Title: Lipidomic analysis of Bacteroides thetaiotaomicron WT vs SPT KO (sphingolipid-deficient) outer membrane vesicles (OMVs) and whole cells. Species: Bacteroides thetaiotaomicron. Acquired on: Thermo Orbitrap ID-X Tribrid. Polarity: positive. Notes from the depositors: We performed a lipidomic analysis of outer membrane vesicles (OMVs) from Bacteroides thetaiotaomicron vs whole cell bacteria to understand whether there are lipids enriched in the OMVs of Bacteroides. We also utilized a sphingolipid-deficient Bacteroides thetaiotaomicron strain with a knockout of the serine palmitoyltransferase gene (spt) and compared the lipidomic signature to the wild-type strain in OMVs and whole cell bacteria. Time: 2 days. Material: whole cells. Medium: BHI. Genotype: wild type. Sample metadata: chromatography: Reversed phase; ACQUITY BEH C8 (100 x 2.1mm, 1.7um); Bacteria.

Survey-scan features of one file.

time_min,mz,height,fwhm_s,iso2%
10.18,1246.952,2.4e5,7,31
10.18,1244.937,1.1e5,18,-
10.19,642.953,8.3e4,6,-
10.19,1072.308,1.1e5,2,84
10.19,1245.940,8.4e4,18,-
10.23,671.480,7.8e4,3,-
10.25,470.840,8.6e4,131,-
10.30,648.954,7.9e4,6,-
10.31,650.463,9.7e4,6,-
10.31,1258.953,2.3e5,9,-
10.33,1282.949,1.1e5,6,-
10.33,1207.747,6.7e4,5,30
10.33,1186.826,4.6e5,4,32
10.33,649.961,1.5e5,6,-
10.33,1191.782,1.2e5,4,35
10.33,1298.914,6.6e4,5,-
10.35,698.255,1.4e5,2,31
10.37,854.691,8.9e4,4,23
10.39,744.593,7.6e4,3,-
10.39,749.548,8.3e4,3,-
10.41,1050.752,6.9e4,4,-
10.45,655.961,9.5e4,5,-
10.46,1272.968,2.7e5,10,-
10.46,1296.965,1.1e5,6,-
10.47,657.471,1.4e5,6,-
10.47,1312.930,8.0e4,6,40
10.47,675.942,6.9e4,6,-
10.49,656.969,1.8e5,6,-
10.49,1013.306,6.5e4,2,-
10.52,1046.689,1.2e5,3,34
10.52,1030.724,1.1e5,3,-
10.52,771.679,8.4e4,3,-
10.52,649.455,8.1e4,6,-
10.54,868.707,3.0e5,3,17
10.57,1146.327,9.4e4,2,89
10.58,791.496,2.0e5,16,-
10.59,662.969,7.4e4,9,-
10.60,1286.984,1.6e5,9,-
10.61,1288.998,3.6e5,6,36
10.62,663.976,1.1e5,7,-
10.62,555.511,7.0e4,4,-
10.64,731.438,6.6e4,16,-
10.66,690.430,1.2e5,14,-
10.68,667.446,7.1e4,14,-
10.69,832.241,4.4e5,3,65
10.70,882.722,4.8e5,3,17
10.70,689.428,2.2e5,15,-
10.70,899.748,7.8e4,4,-
10.70,904.704,7.7e4,3,-
10.74,1189.858,6.6e4,6,-
10.75,1303.014,9.2e4,7,-
10.79,865.703,1.5e5,7,-
10.79,885.620,8.1e4,5,-
10.81,872.728,4.8e5,3,25
10.81,864.700,2.5e5,9,-
10.81,875.668,2.3e5,3,-
10.81,869.655,7.8e4,6,-
10.81,893.658,1.3e5,2,-
10.81,870.713,8.6e4,3,-
10.81,749.696,8.0e4,7,-
10.85,772.274,1.2e5,2,47
10.85,357.356,6.8e4,28,-
10.85,721.626,2.2e5,2,16
10.85,716.671,1.7e5,3,-
10.85,913.764,6.8e4,2,-
10.86,896.737,3.6e5,3,25
10.88,745.632,7.7e4,4,-
10.88,740.677,6.7e4,7,-
10.90,331.340,1.3e5,37,-
10.90,1248.914,9.8e4,8,-
10.91,734.587,1.5e5,3,-
10.91,739.543,2.8e5,3,18
10.93,1221.345,8.2e4,2,69
10.93,1220.345,6.5e4,3,-
10.94,1203.873,1.3e5,7,-
10.94,360.865,1.0e5,159,-
10.95,298.894,1.2e5,144,-
10.96,370.295,6.6e4,42,-
11.00,414.322,1.1e5,42,-
11.00,564.827,8.6e4,26,-
11.00,434.869,6.6e4,81,-
11.02,356.352,2.3e5,45,-
11.04,759.647,1.3e5,4,-
11.06,754.692,1.0e5,4,-
11.08,502.374,9.9e4,42,-
11.08,1262.929,1.7e5,7,-
11.08,650.942,8.0e4,5,-
11.09,1235.919,6.9e4,8,-
11.10,510.855,8.0e4,143,-
11.10,1217.889,2.3e5,9,31
11.11,1234.916,8.9e4,9,-
11.13,1265.944,6.8e4,9,-
11.15,504.838,8.8e4,184,-
11.16,906.260,4.1e5,3,59
11.16,428.852,1.6e5,172,-
11.16,458.348,1.6e5,48,-
11.16,262.923,8.9e4,106,-
11.17,425.215,1.3e5,41,-
11.17,1264.939,1.0e5,10,-
11.19,768.708,1.3e5,6,-
11.21,709.493,1.6e5,13,-
11.21,773.663,1.2e5,6,-
11.21,768.530,1.0e5,15,-
11.21,723.509,7.5e4,13,-
11.22,731.475,3.5e5,14,20
11.22,366.882,1.0e5,132,-
11.22,1247.882,7.2e4,8,-
11.23,1173.863,1.7e5,8,34
11.23,1190.889,1.3e5,7,-
11.24,474.884,1.1e5,165,-
11.24,657.950,6.7e4,10,-
11.25,1276.945,1.8e5,8,-
11.25,773.485,1.2e5,16,-
11.25,1191.893,8.2e4,8,-
11.26,1202.926,1.1e5,9,-
11.26,572.826,8.3e4,134,-
11.26,1294.364,7.6e4,2,104
11.28,818.725,6.9e4,8,-
11.29,635.430,6.8e4,9,-
11.29,1071.329,6.6e4,2,-
11.30,450.873,1.3e5,157,-
11.30,846.292,7.6e4,2,49
11.30,1231.905,2.5e5,9,32
11.30,1253.887,8.3e4,7,-
11.31,338.909,2.3e5,301,-
11.31,1269.854,7.5e4,9,-
11.32,324.893,2.5e5,294,-
11.32,392.881,1.7e5,167,-
11.32,1248.931,9.9e4,8,37
11.32,226.952,7.9e4,49,-
11.34,945.746,2.8e5,3,35
11.34,940.791,2.0e5,3,27
11.34,943.730,1.1e5,3,-
11.35,460.868,1.3e5,127,-
11.36,1278.956,1.2e5,9,-
11.36,799.679,1.0e5,4,-
11.36,794.723,9.4e4,4,-
11.37,787.679,1.3e5,6,-
11.37,782.724,1.2e5,6,-
11.38,496.839,1.1e5,109,-
11.38,863.535,1.1e5,10,-
11.39,490.822,1.2e5,76,-
11.41,864.537,8.2e4,10,-
11.41,805.663,1.4e5,2,-
11.41,1262.901,7.1e4,7,-
11.41,749.697,6.5e4,3,-
11.43,1189.885,1.5e5,9,-
11.43,270.921,2.2e5,286,-
11.43,613.417,7.1e4,6,-
11.44,1261.899,8.8e4,11,-
11.45,1187.879,4.6e5,10,-
11.45,1290.961,6.5e4,9,-
11.45,1204.905,3.0e5,10,30
11.45,1225.826,1.3e5,9,37
11.45,1254.889,7.6e4,10,-
11.46,875.668,2.0e5,3,-
11.46,870.713,1.5e5,3,24
11.47,1209.861,1.5e5,9,-
11.47,628.450,1.3e5,11,-
11.47,825.695,9.1e4,4,-
11.48,820.740,9.5e4,4,-
11.48,646.922,7.2e4,9,-
11.48,1216.942,3.7e5,10,33
11.48,808.739,7.2e4,5,-
11.48,642.438,6.6e4,10,-
11.49,627.948,1.6e5,11,-
11.50,1245.921,2.1e5,9,34
11.50,813.694,1.1e5,4,-
11.50,1238.924,8.7e4,9,-
11.50,620.780,7.0e4,53,-
11.50,1225.913,6.9e4,3,-
11.51,823.579,2.1e5,3,-
11.51,785.624,1.1e5,2,-
11.52,786.628,9.4e4,3,-
11.52,292.877,7.2e4,125,-
11.53,1262.947,8.2e4,8,44
11.53,694.785,8.2e4,41,-
11.54,801.695,1.8e5,5,-
11.54,796.739,1.5e5,5,33
11.54,1292.973,1.1e5,8,39
11.56,626.797,9.6e4,80,-
11.56,665.964,7.1e4,7,-
11.57,877.725,8.9e4,3,-
11.57,688.768,7.5e4,45,-
11.57,640.813,6.8e4,61,-
11.59,406.896,1.6e5,287,-
11.59,839.711,6.7e4,5,-
11.60,980.278,4.0e5,3,82
11.63,284.937,9.2e4,178,-
11.63,822.755,9.9e4,5,-
11.64,1239.841,3.1e5,11,-
11.64,903.741,1.3e5,3,-
11.64,639.398,1.2e5,7,-
11.64,898.786,1.0e5,3,-
11.65,1203.901,3.1e5,10,-
11.65,827.710,1.2e5,5,-
11.66,1223.876,3.0e5,11,30
11.66,1240.845,2.2e5,10,-
11.66,620.424,1.4e5,9,-
11.66,1261.824,1.1e5,10,-
